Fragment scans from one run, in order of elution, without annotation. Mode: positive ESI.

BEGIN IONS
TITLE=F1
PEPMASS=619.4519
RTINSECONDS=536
101.0983 7
115.1107 62
116.1154 5
117.0904 49
159.1372 5
173.1527 100
174.1560 7
175.1318 49
231.1937 29
233.1719 47
234.1718 5
251.1843 6
291.2151 21
292.2160 5
349.2613 7
407.2980 9
540.0114 5
581.4245 5
END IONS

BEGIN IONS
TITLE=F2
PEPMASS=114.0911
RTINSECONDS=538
96.0755 6
114.0889 100
END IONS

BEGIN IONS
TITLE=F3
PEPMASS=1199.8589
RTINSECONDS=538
116.1179 3
175.1303 3
225.1106 7
231.1889 5
270.1727 3
292.2039 3
485.2360 1
536.9669 3
546.0580 3
570.2806 3
735.4117 2
823.4859 2
999.6628 2
1143.7572 2
1153.7673 3
1195.9017 2
1196.9177 6
1199.8569 100
END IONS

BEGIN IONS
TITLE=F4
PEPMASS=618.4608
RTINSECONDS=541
99.0795 6
101.0961 9
115.0761 14
115.1110 69
116.1138 8
117.0896 100
118.0934 7
173.1522 95
174.1554 12
175.1324 92
176.1355 10
231.1936 19
233.1736 66
234.1786 7
291.2158 25
292.2177 7
349.2555 14
407.2935 7
END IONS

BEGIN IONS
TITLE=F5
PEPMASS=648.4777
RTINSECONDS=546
101.0963 10
115.0762 8
115.1110 59
116.1145 7
117.0908 59
173.1529 100
174.1532 7
175.1313 56
176.1343 7
231.1950 21
232.1963 5
233.1736 48
291.2162 29
349.2587 10
350.2578 6
407.2998 10
465.3377 10
466.3382 4
END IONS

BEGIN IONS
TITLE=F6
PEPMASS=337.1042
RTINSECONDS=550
109.0663 15
128.1024 18
170.1522 21
219.0917 8
221.1161 11
228.0936 13
240.0307 19
268.2564 19
277.1514 17
289.1155 11
300.1923 12
320.1525 7
335.1702 32
335.2132 8
337.1047 100
END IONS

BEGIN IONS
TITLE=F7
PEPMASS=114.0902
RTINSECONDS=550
114.0917 100
END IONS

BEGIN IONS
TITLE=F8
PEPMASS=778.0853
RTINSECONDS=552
117.0909 5
162.9641 4
175.1353 3
233.1781 3
246.9223 4
254.9752 4
295.2614 4
297.9307 6
315.9396 3
357.9424 4
429.9543 4
449.9554 6
561.9714 8
581.9713 3
693.9906 100
694.9891 16
736.0392 21
778.0801 18
END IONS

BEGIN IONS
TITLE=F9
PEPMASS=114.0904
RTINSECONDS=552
113.0586 17
113.0715 18
114.0886 100
114.2925 4
END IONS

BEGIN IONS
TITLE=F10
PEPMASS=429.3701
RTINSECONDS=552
97.0683 24
123.1113 17
133.0909 17
146.1080 23
163.1133 26
165.0899 38
167.1006 21
187.1136 19
189.1243 18
203.1423 24
247.1682 18
275.1944 27
295.1793 26
353.2077 27
369.2195 21
394.3853 18
427.3026 44
429.3751 100
END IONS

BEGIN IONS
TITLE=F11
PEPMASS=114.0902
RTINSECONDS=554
113.0683 12
114.0902 100
114.1639 3
END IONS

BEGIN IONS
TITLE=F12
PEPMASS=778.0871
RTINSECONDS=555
117.0922 7
162.9626 5
189.0838 4
233.1712 6
246.9246 5
277.2105 4
285.0255 5
291.2157 4
315.9393 6
317.9334 7
449.9612 9
561.9658 4
581.9783 4
655.9965 5
693.9938 100
694.9931 15
736.0379 37
778.0858 29
END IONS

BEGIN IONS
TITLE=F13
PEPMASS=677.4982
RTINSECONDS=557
101.0960 7
115.1108 68
116.1134 6
117.0905 62
173.1529 100
174.1568 15
175.1312 52
176.1360 8
231.1945 23
232.1989 6
233.1724 40
234.1757 7
291.2133 22
292.2151 5
349.2555 12
407.2999 9
465.3353 4
523.3849 5
END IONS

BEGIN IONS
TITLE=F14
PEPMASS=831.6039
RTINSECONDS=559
101.0943 28
115.0717 16
115.1106 67
117.0904 100
127.0719 15
158.1209 18
173.1527 51
175.1290 82
231.1972 30
233.1741 69
249.2108 15
251.1805 15
291.2219 55
349.2578 26
407.2913 29
465.3544 17
523.3883 23
831.5925 38
END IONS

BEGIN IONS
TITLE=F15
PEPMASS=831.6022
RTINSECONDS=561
81.0274 22
115.0761 16
115.1107 67
117.0898 92
157.1279 34
166.0975 20
173.1497 48
175.1299 100
203.1279 46
233.1742 79
249.2050 20
291.2166 45
309.2382 25
350.2638 21
355.0617 28
407.3011 20
429.2912 25
577.4215 17
END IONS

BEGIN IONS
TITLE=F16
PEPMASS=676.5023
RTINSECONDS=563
101.0961 7
115.0739 12
115.1108 80
117.0895 100
118.0932 9
173.1137 6
173.1513 87
174.1549 12
175.1305 69
176.1336 4
217.1770 5
231.1957 17
233.1725 42
291.2140 21
292.2175 5
349.2583 10
407.2952 4
465.3381 8
END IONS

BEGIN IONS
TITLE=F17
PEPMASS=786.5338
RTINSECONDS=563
103.0745 7
115.0787 5
124.0852 100
125.0876 10
203.1284 4
327.0717 14
364.1800 4
383.1417 5
439.2018 11
495.2632 23
496.2594 11
551.3265 8
607.3787 18
608.3727 7
663.4497 52
664.4457 16
665.4401 10
786.5287 13
END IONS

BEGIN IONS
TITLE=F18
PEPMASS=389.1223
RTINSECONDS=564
91.0512 14
124.0836 8
159.1193 10
167.0285 14
167.0542 9
172.0900 9
179.1050 12
189.1575 9
227.0883 9
313.0619 10
331.0795 12
342.1841 19
345.0978 10
359.0745 52
361.0773 13
374.1020 17
387.1920 44
389.1173 100
END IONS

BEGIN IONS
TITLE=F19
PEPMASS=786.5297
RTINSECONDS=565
124.0877 100
125.0734 17
125.0858 15
133.0846 14
175.1195 16
261.1714 14
291.1842 12
327.0714 16
383.1436 23
439.2075 14
495.2647 37
497.2913 13
551.3362 28
552.3245 20
609.4062 11
663.4508 35
664.4606 22
786.5231 14
END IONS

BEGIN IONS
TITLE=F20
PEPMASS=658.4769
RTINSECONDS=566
101.0948 11
115.0700 6
115.1105 42
117.0883 39
157.1155 7
173.1513 100
174.1572 6
175.1319 67
231.1956 13
232.1898 6
233.1685 22
249.1997 10
289.2316 7
291.2127 22
329.2195 6
367.2647 6
425.3019 6
487.3109 8
END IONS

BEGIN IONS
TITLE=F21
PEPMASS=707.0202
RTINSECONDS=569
101.0942 7
115.0742 7
115.1105 54
116.1151 5
117.0899 57
118.0946 5
173.1523 100
174.1560 11
175.1310 51
176.1313 6
231.1914 27
232.1937 5
233.1709 39
234.1746 9
289.2318 5
291.2137 19
349.2492 18
407.2936 13
END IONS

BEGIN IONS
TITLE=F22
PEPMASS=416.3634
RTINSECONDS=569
95.0429 7
125.1314 10
151.0757 32
152.0821 11
165.0873 8
177.1155 8
179.1040 10
187.1111 6
191.1006 24
193.1089 11
205.1219 10
215.1303 8
299.1523 7
317.2400 10
341.2819 8
398.2316 6
414.3063 12
416.3626 100
END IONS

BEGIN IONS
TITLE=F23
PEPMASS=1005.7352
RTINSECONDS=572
99.0777 22
117.0941 19
118.1023 28
159.1383 31
173.1569 25
175.1343 100
176.1362 62
233.1655 22
234.1780 21
289.1941 27
291.2008 18
300.0984 24
367.2732 23
425.3042 18
463.3704 22
523.3833 24
581.4121 25
1005.7321 43
END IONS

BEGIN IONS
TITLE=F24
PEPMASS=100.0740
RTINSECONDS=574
99.0591 19
100.0355 20
100.0743 100
100.1086 33
END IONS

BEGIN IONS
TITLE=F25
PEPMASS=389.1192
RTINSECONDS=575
97.0598 41
124.0879 39
165.1246 52
171.0971 49
176.1023 37
179.0910 75
223.0697 59
225.0529 47
273.0994 54
288.0472 47
295.0392 47
301.0204 60
356.0812 69
359.0631 69
359.0910 100
374.0911 42
387.1463 47
387.2132 100
END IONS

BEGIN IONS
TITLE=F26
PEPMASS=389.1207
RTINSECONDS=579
97.0625 28
149.1331 20
169.0855 61
177.1244 23
223.0630 34
265.0168 30
269.0565 23
288.2767 27
299.0628 40
299.0955 22
313.0669 23
316.0522 24
330.2039 23
331.0804 51
341.0581 24
359.0775 21
374.1011 20
387.2034 100
END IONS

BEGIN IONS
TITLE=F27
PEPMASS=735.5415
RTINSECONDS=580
115.1109 46
117.0891 52
173.1516 100
174.1558 9
175.1305 37
191.1614 5
231.1939 36
232.1943 7
233.1719 29
249.2027 6
289.2376 8
291.2141 18
347.2743 5
349.2574 9
407.3015 5
465.3369 5
523.3771 6
581.4164 4
END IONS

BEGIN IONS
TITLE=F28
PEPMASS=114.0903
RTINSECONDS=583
114.0515 18
114.0917 100
END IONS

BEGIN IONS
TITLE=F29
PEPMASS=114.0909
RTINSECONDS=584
113.0716 14
114.0903 100
END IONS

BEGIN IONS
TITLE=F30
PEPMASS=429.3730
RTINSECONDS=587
95.0497 12
95.0806 13
135.1158 14
164.0771 10
165.0895 41
173.1332 12
176.0817 9
191.1103 11
207.1443 9
233.1560 16
245.1607 9
289.2082 9
309.1618 10
313.1686 15
331.2582 12
371.2185 8
427.2957 9
429.3669 100
END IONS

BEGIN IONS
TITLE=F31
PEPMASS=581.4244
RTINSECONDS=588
95.0513 48
115.0811 54
117.0911 44
153.1331 65
219.2082 44
262.2537 100
266.1012 36
269.2493 36
280.2536 40
281.2536 44
295.2597 65
392.2827 55
413.1882 41
447.2933 37
501.3724 51
562.1194 53
562.5216 100
565.3488 47
END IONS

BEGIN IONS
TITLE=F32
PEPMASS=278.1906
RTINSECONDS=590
92.0563 40
121.0936 12
163.1062 41
177.1191 45
186.0962 40
219.1366 34
233.1297 100
236.1637 26
276.1824 33
END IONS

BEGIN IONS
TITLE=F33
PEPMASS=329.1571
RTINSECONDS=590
98.0696 5
121.0144 18
126.0533 12
157.0636 18
174.9937 16
183.0490 5
212.0943 10
213.1455 14
239.1564 8
253.1321 7
253.1812 8
255.1236 8
269.1350 11
288.0950 9
307.2149 11
309.1702 13
327.1783 23
329.1541 100
END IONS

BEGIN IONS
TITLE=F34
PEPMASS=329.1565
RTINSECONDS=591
91.0591 16
99.0467 8
117.0955 15
123.0780 13
171.0146 8
181.0770 6
206.1637 11
209.1194 12
219.1713 9
227.1684 10
242.1719 8
255.1150 8
261.8797 14
281.8980 6
283.1484 7
307.2062 19
327.2029 19
329.1553 100
END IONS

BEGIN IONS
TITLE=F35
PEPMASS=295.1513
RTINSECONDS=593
129.0431 11
131.0597 19
177.0862 6
183.0941 7
185.1124 8
195.0950 29
237.1021 4
270.9876 8
279.1588 10
283.0334 13
293.1325 18
293.1712 11
295.1507 100
END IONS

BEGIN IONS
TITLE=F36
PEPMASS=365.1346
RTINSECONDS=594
137.0566 5
184.8870 5
216.9174 4
219.1353 6
221.1143 8
227.0631 7
300.2314 4
305.2529 6
306.1659 10
307.1433 4
309.1611 5
317.2079 6
319.1429 4
323.1064 5
347.3366 3
363.1359 5
363.2517 5
365.1385 100
END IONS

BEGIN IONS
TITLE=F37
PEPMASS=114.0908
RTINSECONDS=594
113.0709 29
114.0392 6
114.0891 100
END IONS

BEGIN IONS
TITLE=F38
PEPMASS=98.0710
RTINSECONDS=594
97.0747 13
98.0705 100
END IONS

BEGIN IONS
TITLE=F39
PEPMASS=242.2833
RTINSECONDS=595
147.1165 7
163.0927 6
198.1475 6
242.2807 100
END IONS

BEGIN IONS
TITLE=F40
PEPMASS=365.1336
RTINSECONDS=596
90.9761 11
158.9633 11
183.1665 9
187.0150 11
226.9517 55
227.9508 12
229.0113 15
239.0272 15
244.0542 17
268.0618 71
284.9305 10
298.9688 13
304.0630 10
304.1792 11
309.0876 100
324.9718 17
363.0923 14
365.1366 44
END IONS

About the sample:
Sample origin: Homo sapiens
Instrument: maXis
Preparation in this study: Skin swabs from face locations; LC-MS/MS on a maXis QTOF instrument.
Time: end of washout, week 4
Treatment: no cleanser (washout, water only)
Material: facial skin swab
Title: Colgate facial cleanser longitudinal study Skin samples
